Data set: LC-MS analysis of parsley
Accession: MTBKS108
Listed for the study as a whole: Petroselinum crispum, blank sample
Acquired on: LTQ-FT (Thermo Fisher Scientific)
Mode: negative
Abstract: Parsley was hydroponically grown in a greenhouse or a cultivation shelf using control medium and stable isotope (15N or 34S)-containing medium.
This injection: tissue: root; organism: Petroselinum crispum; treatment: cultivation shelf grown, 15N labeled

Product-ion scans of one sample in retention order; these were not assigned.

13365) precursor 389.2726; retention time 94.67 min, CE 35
371.324 ... 100
372.345 ... 12
373.270 ... 11

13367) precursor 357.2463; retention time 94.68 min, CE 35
172.922 ... 3
186.988 ... 3
199.230 ... 3
215.181 ... 3
227.197 ... 2
229.052 ... 3
241.179 ... 2
243.176 ... 5
255.224 ... 3
257.165 ... 3
269.231 ... 2
271.207 ... 2
283.271 ... 3
285.277 ... 4
293.123 ... 2
311.090 ... 2
313.247 ... 6
315.392 ... 3
323.247 ... 8
339.337 ... 100
341.331 ... 10

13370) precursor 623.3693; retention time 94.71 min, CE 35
187.140 ... 88
188.153 ... 12
231.200 ... 20
323.144 ... 10
367.293 ... 100
371.021 ... 21
385.390 ... 11
401.432 ... 10
443.537 ... 18
453.310 ... 57
503.059 ... 11
505.113 ... 12
535.235 ... 13
560.696 ... 26
569.426 ... 18
577.263 ... 44
579.169 ... 45
580.907 ... 10
591.326 ... 14
595.404 ... 24
605.128 ... 25
605.859 ... 23

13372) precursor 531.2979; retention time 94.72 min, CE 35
242.877 ... 6
258.074 ... 4
262.062 ... 3
299.052 ... 3
317.097 ... 3
335.279 ... 3
354.899 ... 3
369.212 ... 11
411.397 ... 16
439.289 ... 6
443.311 ... 6
461.271 ... 4
477.423 ... 8
481.312 ... 100
487.518 ... 6
495.508 ... 11
496.321 ... 21
499.523 ... 6
512.129 ... 3
513.493 ... 28
514.451 ... 5
515.957 ... 20

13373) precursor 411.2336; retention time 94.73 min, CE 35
129.003 ... 3
131.066 ... 6
179.154 ... 3
255.063 ... 3
259.087 ... 8
266.901 ... 3
281.349 ... 15
337.109 ... 6
339.370 ... 100
341.108 ... 5
350.810 ... 3
353.365 ... 6
357.285 ... 17
363.316 ... 3
364.999 ... 24
369.051 ... 4
373.180 ... 6
391.308 ... 6
392.449 ... 44
393.448 ... 80
395.188 ... 19
396.212 ... 5

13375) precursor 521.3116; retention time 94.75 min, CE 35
159.892 ... 2
361.386 ... 11
429.421 ... 71
433.298 ... 2
447.460 ... 100
465.453 ... 4
467.447 ... 9
475.476 ... 6
487.121 ... 3
502.699 ... 5
503.400 ... 5
505.423 ... 4

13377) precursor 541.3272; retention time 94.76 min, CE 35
200.866 ... 3
286.202 ... 5
375.391 ... 8
415.423 ... 3
417.218 ... 3
475.045 ... 9
481.717 ... 32
482.844 ... 40
483.535 ... 100
496.923 ... 11
497.866 ... 5
498.483 ... 2
499.431 ... 10
505.217 ... 7
508.596 ... 7
511.041 ... 3
525.054 ... 15
526.090 ... 5
527.244 ... 3

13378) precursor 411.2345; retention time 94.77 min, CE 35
185.178 ... 8
252.124 ... 6
273.195 ... 4
281.229 ... 15
291.266 ... 4
304.991 ... 7
308.348 ... 6
325.666 ... 14
339.272 ... 100
349.253 ... 9
364.890 ... 5
367.194 ... 30
368.139 ... 13
370.895 ... 6
375.067 ... 16
383.271 ... 5
388.005 ... 3
389.259 ... 4
390.368 ... 31
391.342 ... 20
392.445 ... 25
393.283 ... 98

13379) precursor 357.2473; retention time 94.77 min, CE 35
171.152 ... 4
185.094 ... 4
187.011 ... 5
215.144 ... 3
229.205 ... 4
231.146 ... 4
241.141 ... 4
243.249 ... 4
255.146 ... 3
257.220 ... 3
269.267 ... 3
271.192 ... 3
285.098 ... 7
299.338 ... 2
313.220 ... 4
315.324 ... 2
323.348 ... 9
339.276 ... 100
340.132 ... 2
341.338 ... 17
342.687 ... 2

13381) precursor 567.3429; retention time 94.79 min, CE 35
507.337 ... 16
508.436 ... 100
522.375 ... 3
550.120 ... 3

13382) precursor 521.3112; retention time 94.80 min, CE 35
174.857 ... 8
361.428 ... 14
415.446 ... 4
429.444 ... 57
447.365 ... 100
467.511 ... 2
477.315 ... 3
487.250 ... 2
503.404 ... 5

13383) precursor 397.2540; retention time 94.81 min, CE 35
219.157 ... 8
222.980 ... 15
269.022 ... 11
283.230 ... 15
313.303 ... 15
325.180 ... 9
337.665 ... 10
338.952 ... 10
341.398 ... 6
342.878 ... 8
353.327 ... 82
355.072 ... 7
357.349 ... 14
362.012 ... 24
363.411 ... 17
367.254 ... 8
368.055 ... 14
369.389 ... 6
377.208 ... 7
379.137 ... 100
380.073 ... 17
382.364 ... 18

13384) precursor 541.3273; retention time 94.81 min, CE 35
384.791 ... 2
391.347 ... 3
415.215 ... 2
469.362 ... 7
481.253 ... 10
482.403 ... 10
483.477 ... 100
486.825 ... 2
496.940 ... 10
497.778 ... 4
498.869 ... 9
499.840 ... 5
507.396 ... 4
512.167 ... 3
525.481 ... 31
526.329 ... 4

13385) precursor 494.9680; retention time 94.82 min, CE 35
213.892 ... 2
401.409 ... 2
421.388 ... 3
431.108 ... 100
449.184 ... 4
451.371 ... 6
456.175 ... 8
458.238 ... 8
472.543 ... 2
476.371 ... 12
477.354 ... 17
492.394 ... 2

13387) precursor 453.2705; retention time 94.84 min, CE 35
407.388 ... 100
435.066 ... 5

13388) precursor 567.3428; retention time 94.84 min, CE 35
507.573 ... 25
508.438 ... 100
550.148 ... 4

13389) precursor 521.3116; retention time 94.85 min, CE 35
174.987 ... 4
361.384 ... 15
415.480 ... 4
429.364 ... 72
447.391 ... 100
467.566 ... 4
487.364 ... 4
503.596 ... 3

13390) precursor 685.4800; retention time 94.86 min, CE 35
279.266 ... 100
280.306 ... 54
405.161 ... 3
423.446 ... 21
424.459 ... 9
429.500 ... 3
480.890 ... 3
515.296 ... 3
531.525 ... 5
536.593 ... 3
538.497 ... 2
555.198 ... 4
596.500 ... 3
602.766 ... 4
626.176 ... 4
628.522 ... 6
640.147 ... 6
642.908 ... 3
658.816 ... 5
661.109 ... 3
668.558 ... 33
671.162 ... 13

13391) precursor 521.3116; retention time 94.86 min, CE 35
174.870 ... 5
416.397 ... 5
429.388 ... 24
430.385 ... 91
431.992 ... 3
434.310 ... 2
447.445 ... 29
448.364 ... 100
449.256 ... 2
468.448 ... 9
488.347 ... 4
504.511 ... 4
505.500 ... 3
506.204 ... 2
507.533 ... 10

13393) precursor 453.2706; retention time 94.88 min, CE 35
407.351 ... 100
435.115 ... 4

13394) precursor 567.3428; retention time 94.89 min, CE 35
507.328 ... 22
508.411 ... 100
522.099 ... 9
532.574 ... 2
550.269 ... 7

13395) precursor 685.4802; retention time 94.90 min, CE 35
255.270 ... 32
279.263 ... 100
405.387 ... 2
423.391 ... 9
641.720 ... 3
668.280 ... 3

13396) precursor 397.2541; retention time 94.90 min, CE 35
193.001 ... 4
195.178 ... 15
196.991 ... 3
249.133 ... 6
250.759 ... 3
255.119 ... 10
270.154 ... 9
288.928 ... 3
305.343 ... 3
309.273 ... 8
311.375 ... 55
323.153 ... 6
325.329 ... 38
343.283 ... 100
351.365 ... 5
353.366 ... 57
356.271 ... 8
359.030 ... 31
361.118 ... 5
362.061 ... 3
379.134 ... 70
380.041 ... 23

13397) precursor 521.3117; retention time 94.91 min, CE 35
175.111 ... 7
361.309 ... 3
362.358 ... 11
429.380 ... 16
430.418 ... 76
434.441 ... 2
447.329 ... 25
448.398 ... 100
468.442 ... 6
488.478 ... 5
503.712 ... 6
506.572 ... 2

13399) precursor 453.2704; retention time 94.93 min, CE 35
407.365 ... 100
435.205 ... 4

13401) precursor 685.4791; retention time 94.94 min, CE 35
255.312 ... 34
256.269 ... 10
279.237 ... 100
280.304 ... 49
423.189 ... 25
456.759 ... 5
478.400 ... 3
514.287 ... 5
602.290 ... 2
623.193 ... 3
625.281 ... 3
626.668 ... 5
639.427 ... 2
640.429 ... 11
641.055 ... 3
643.354 ... 4
668.596 ... 16
671.110 ... 3

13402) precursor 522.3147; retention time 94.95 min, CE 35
175.025 ... 6
223.008 ... 3
361.420 ... 8
416.470 ... 2
429.410 ... 15
430.335 ... 58
447.378 ... 32
448.396 ... 100
468.409 ... 4
488.357 ... 4
504.447 ... 6
507.094 ... 4

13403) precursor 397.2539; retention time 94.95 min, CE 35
175.044 ... 8
195.004 ... 7
251.266 ... 14
282.177 ... 7
293.353 ... 14
307.201 ... 9
311.257 ... 8
316.384 ... 18
329.124 ... 13
335.199 ... 15
337.405 ... 10
339.230 ... 12
341.324 ... 18
343.422 ... 100
353.064 ... 98
355.388 ... 15
362.052 ... 27
375.084 ... 8
379.236 ... 56
379.962 ... 45
382.146 ... 22
391.475 ... 8

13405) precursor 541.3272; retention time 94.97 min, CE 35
481.352 ... 100
523.426 ... 3

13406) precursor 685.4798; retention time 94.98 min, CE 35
255.314 ... 38
279.271 ... 100
404.985 ... 2
423.430 ... 15
625.437 ... 3
638.778 ... 2
666.856 ... 3
668.118 ... 6

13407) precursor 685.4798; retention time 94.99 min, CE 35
255.309 ... 100
256.265 ... 24
405.290 ... 13
423.381 ... 25
424.380 ... 11
430.315 ... 4
447.080 ... 5
462.237 ... 6
475.157 ... 3
499.257 ... 3
500.145 ... 5
523.126 ... 7
567.223 ... 4
602.358 ... 5
614.225 ... 5
626.556 ... 11
651.019 ... 7
653.511 ... 4
658.421 ... 3
668.402 ... 22
669.547 ... 22
683.697 ... 5

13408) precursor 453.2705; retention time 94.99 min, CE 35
407.372 ... 21
408.432 ... 100
435.854 ... 7

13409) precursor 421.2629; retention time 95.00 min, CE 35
146.995 ... 18
153.014 ... 3
154.886 ... 4
187.117 ... 13
203.049 ... 9
255.247 ... 4
266.109 ... 4
271.033 ... 3
272.226 ... 50
273.267 ... 58
286.265 ... 9
353.015 ... 6
357.200 ... 6
359.371 ... 12
361.266 ... 3
367.263 ... 3
375.066 ... 23
377.252 ... 100
378.139 ... 5
403.181 ... 21
405.177 ... 3
406.278 ... 4

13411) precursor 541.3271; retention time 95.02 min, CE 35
481.487 ... 100

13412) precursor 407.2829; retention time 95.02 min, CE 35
329.323 ... 3
343.338 ... 7
389.353 ... 100

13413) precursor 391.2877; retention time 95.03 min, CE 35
288.908 ... 3
327.384 ... 15
337.289 ... 9
345.179 ... 100
347.376 ... 6
355.196 ... 2
372.713 ... 9
373.387 ... 72
374.438 ... 14
375.313 ... 11

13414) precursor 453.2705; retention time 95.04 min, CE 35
407.433 ... 6
408.360 ... 100
436.198 ... 5

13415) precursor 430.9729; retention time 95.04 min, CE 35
168.955 ... 100
246.989 ... 26
257.135 ... 23
269.094 ... 99
280.983 ... 83
325.322 ... 35
341.355 ... 21
353.430 ... 18
357.704 ... 19
362.448 ... 31
363.450 ... 37
373.401 ... 39
383.275 ... 27
386.278 ... 55
387.088 ... 40
388.203 ... 21
390.391 ... 29
403.469 ... 31
412.454 ... 65
413.351 ... 72
414.756 ... 34
427.362 ... 22

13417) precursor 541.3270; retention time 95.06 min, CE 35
481.362 ... 100
523.140 ... 3

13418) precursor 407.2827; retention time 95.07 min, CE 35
343.397 ... 8
389.351 ... 100

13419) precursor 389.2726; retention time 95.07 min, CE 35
211.064 ... 3
221.266 ... 3
255.298 ... 2
316.965 ... 5
337.338 ... 7
345.175 ... 100
347.384 ... 5
362.051 ... 2
363.392 ... 2
371.264 ... 2
372.745 ... 8
373.452 ... 55
375.379 ... 9

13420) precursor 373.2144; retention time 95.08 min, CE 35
134.046 ... 3
151.003 ... 5
161.130 ... 2
165.182 ... 3
177.115 ... 26
187.014 ... 10
189.006 ... 3
203.095 ... 8
218.174 ... 11
229.061 ... 3
255.196 ... 5
272.250 ... 54
301.902 ... 4
311.170 ... 9
313.295 ... 3
327.146 ... 3
329.229 ... 100
337.239 ... 2
341.222 ... 2
355.336 ... 69
357.434 ... 7

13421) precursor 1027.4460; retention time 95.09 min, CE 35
480.189 ... 12
490.890 ... 20
509.524 ... 21
525.069 ... 19
542.748 ... 63
637.145 ... 21
685.466 ... 22
696.819 ... 32
741.185 ... 45
753.585 ... 21
767.367 ... 11
784.577 ... 10
785.212 ... 10
882.614 ... 30
897.767 ... 19
948.437 ... 18
962.919 ... 100
983.039 ... 18
983.799 ... 59
993.319 ... 11
996.234 ... 14
1009.709 ... 36

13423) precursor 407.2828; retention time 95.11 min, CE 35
329.311 ... 2
343.346 ... 8
389.363 ... 100

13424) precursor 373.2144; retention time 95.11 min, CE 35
122.006 ... 2
134.048 ... 2
139.096 ... 5
151.058 ... 10
160.889 ... 3
165.021 ... 4
177.065 ... 19
187.132 ... 14
203.043 ... 7
218.155 ... 8
221.142 ... 5
245.283 ... 3
255.194 ... 2
272.187 ... 59
273.189 ... 4
274.338 ... 2
287.030 ... 4
311.236 ... 5
329.238 ... 100
353.319 ... 2
355.294 ... 78
356.997 ... 5

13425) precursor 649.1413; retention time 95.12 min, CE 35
214.130 ... 4
377.120 ... 3
419.326 ... 4
463.264 ... 3
493.082 ... 11
494.665 ... 4
521.611 ... 3
570.450 ... 3
581.243 ... 7
592.196 ... 3
593.425 ... 13
594.429 ... 21
595.719 ... 8
603.076 ... 11
604.430 ... 58
605.263 ... 100
611.881 ... 8
612.578 ... 6
613.292 ... 6
630.560 ... 8
631.324 ... 11
634.121 ... 4

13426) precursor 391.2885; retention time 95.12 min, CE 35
121.033 ... 2
289.024 ... 3
305.992 ... 2
327.308 ... 9
337.285 ... 12
345.255 ... 100
347.200 ... 5
348.902 ... 3
357.373 ... 2
373.393 ... 53
374.369 ... 7
375.341 ... 6

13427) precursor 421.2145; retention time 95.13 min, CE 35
147.042 ... 13
151.185 ... 3
187.142 ... 12
191.098 ... 2
203.056 ... 5
255.178 ... 6
266.273 ... 9
272.197 ... 42
273.213 ... 78
285.915 ... 6
353.158 ... 5
359.336 ... 3
375.100 ... 18
376.058 ... 4
377.398 ... 100
391.104 ... 3
402.449 ... 7
403.406 ... 17

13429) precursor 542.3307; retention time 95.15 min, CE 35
360.198 ... 2
410.445 ... 3
482.337 ... 100
483.763 ... 2
496.461 ... 4
497.397 ... 11
498.488 ... 5
524.175 ... 5
524.896 ... 2

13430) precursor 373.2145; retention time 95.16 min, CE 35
134.054 ... 2
139.025 ... 6
148.998 ... 2
151.083 ... 6
177.079 ... 18
187.214 ... 6
217.201 ... 4
218.249 ... 3
221.228 ... 2
255.161 ... 3
272.270 ... 53
311.354 ... 5
327.184 ... 7
329.254 ... 100
337.779 ... 2
345.234 ... 3
355.328 ... 85
357.387 ... 4

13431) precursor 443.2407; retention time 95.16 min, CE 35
131.014 ... 8
219.246 ... 7
261.250 ... 17
275.181 ... 9
289.073 ... 10
291.213 ... 16
313.211 ... 8
337.273 ... 10
353.354 ... 19
355.421 ... 20
387.404 ... 82
388.336 ... 8
389.271 ... 44
396.832 ... 13
399.426 ... 29
400.956 ... 10
412.358 ... 8
413.451 ... 15
415.486 ... 15
422.897 ... 16
425.203 ... 100
425.955 ... 7

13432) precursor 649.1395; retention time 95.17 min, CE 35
279.325 ... 11
328.261 ... 13
411.983 ... 17
468.365 ... 11
481.222 ... 12
538.460 ... 18
543.494 ... 13
551.262 ... 22
566.964 ... 10
570.642 ... 19
575.315 ... 10
576.987 ... 15
584.805 ... 14
589.494 ... 14
595.506 ... 18
602.820 ... 19
604.542 ... 100
605.465 ... 72
613.142 ... 25
625.875 ... 20
630.580 ... 64
631.492 ... 66

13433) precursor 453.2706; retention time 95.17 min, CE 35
407.321 ... 15
408.345 ... 100
436.012 ... 8

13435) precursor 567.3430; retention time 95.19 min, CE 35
281.207 ... 2
507.318 ... 100
549.399 ... 4

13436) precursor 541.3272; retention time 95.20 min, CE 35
481.449 ... 17
482.494 ... 100
496.374 ... 6
497.486 ... 3
510.366 ... 4
524.678 ... 16
533.926 ... 5

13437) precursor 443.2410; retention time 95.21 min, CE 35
242.809 ... 8
277.139 ... 18
291.341 ... 9
293.116 ... 24
305.107 ... 9
329.074 ... 8
335.268 ... 17
353.217 ... 42
387.421 ... 100
388.368 ... 13
389.382 ... 27
397.308 ... 36
399.393 ... 17
401.178 ... 6
407.491 ... 43
411.323 ... 9
413.496 ... 10
417.019 ... 10
424.358 ... 31
425.198 ... 36
427.436 ... 7
441.359 ... 5

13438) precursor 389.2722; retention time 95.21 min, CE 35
343.296 ... 2
345.308 ... 2
371.368 ... 100
372.372 ... 13
373.307 ... 14

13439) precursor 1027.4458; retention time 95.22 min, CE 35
457.037 ... 36
479.394 ... 8
513.661 ... 25
543.421 ... 39
551.626 ... 25
603.123 ... 29
655.517 ... 44
696.753 ... 24
714.745 ... 10
732.267 ... 12
741.607 ... 69
751.539 ... 7
764.103 ... 14
785.277 ... 75
896.452 ... 8
963.095 ... 100
965.536 ... 51
983.835 ... 16
990.377 ... 33
998.766 ... 21
1008.788 ... 18
1010.106 ... 10

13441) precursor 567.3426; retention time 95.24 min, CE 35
507.437 ... 100
521.397 ... 2
550.004 ... 2

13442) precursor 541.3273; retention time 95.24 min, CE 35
482.374 ... 100
496.426 ... 8
497.483 ... 9
498.691 ... 3
523.833 ... 3
524.622 ... 12

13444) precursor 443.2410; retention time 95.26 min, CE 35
237.068 ... 6
243.171 ... 6
261.150 ... 15
263.088 ... 10
277.202 ... 10
293.047 ... 17
293.988 ... 6
294.758 ... 7
318.928 ... 6
337.371 ... 7
355.240 ... 7
361.320 ... 6
374.208 ... 10
381.409 ... 7
387.422 ... 100
389.255 ... 47
397.175 ... 38
399.383 ... 72
406.448 ... 6
407.452 ... 62
425.200 ... 47
426.455 ... 8

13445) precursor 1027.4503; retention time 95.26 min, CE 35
290.934 ... 7
327.326 ... 4
429.420 ... 8
433.311 ... 5
439.343 ... 9
447.353 ... 4
491.207 ... 9
521.395 ... 4
525.255 ... 9
542.462 ... 6
601.377 ... 13
615.528 ... 8
741.444 ... 19
767.488 ... 19
785.385 ... 54
857.908 ... 4
963.120 ... 100
982.874 ... 5
983.476 ... 10
1009.116 ... 36
1010.637 ... 6
1025.249 ... 15

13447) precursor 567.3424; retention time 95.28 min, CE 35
507.319 ... 100
521.261 ... 5
